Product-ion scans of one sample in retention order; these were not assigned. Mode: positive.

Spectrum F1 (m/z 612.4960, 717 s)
595.470=100
415.253=47
355.065=45
612.497=44
371.239=32
596.483=32
313.309=30
314.313=25
356.085=23
582.243=22
372.222=19
551.448=16
598.448=14
285.011=13

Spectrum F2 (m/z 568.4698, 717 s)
551.445=100
371.227=65
327.197=48
133.084=23
552.465=23
425.327=16
313.298=16
553.429=14
508.411=13
357.329=12
568.477=12
453.354=12
372.240=11
398.317=10

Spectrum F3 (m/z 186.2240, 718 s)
130.158=100
131.156=29
92.887=11

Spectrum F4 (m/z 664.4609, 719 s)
649.431=100
662.439=62
124.994=48
607.378=47
493.324=42
586.426=41
526.359=37
475.273=31
470.338=29
537.325=29
337.214=28
647.437=27
457.210=27
101.095=24

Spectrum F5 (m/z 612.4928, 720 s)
415.256=100
355.067=59
595.480=49
582.239=41
371.238=38
596.473=35
299.058=19
357.050=17
356.064=17
598.491=16
416.263=16
330.173=16
597.475=16
597.233=15

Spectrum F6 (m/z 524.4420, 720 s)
522.592=100
327.200=20
507.426=19
283.174=7
509.411=6
508.414=6
328.197=5
105.066=5

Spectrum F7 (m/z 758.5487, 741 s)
184.073=100
126.002=58
479.191=56
619.554=54
98.981=50
299.069=50
700.907=49
571.457=39
545.264=38
430.075=36
502.392=36
326.122=35
755.335=33
478.309=32

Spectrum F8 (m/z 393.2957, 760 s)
393.293=100
374.244=10
149.025=9
287.181=9
391.311=5
283.322=5
287.326=2

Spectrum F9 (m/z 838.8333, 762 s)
430.918=100
431.907=43
702.855=13
705.334=9
432.908=6
730.212=4

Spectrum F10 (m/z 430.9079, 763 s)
158.963=100

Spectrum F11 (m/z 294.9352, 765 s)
158.963=100
119.077=18
115.963=12

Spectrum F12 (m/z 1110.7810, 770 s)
430.913=100
838.841=51
566.891=22
702.860=22
158.961=10
839.858=7
431.913=6
294.941=5
974.823=5

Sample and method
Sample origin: Homo sapiens
Instrument: micrOTOF-Q II
Dataset: Study on the metabolomics and lipidomics approach of cells infected by SARS-CoV-2 virus
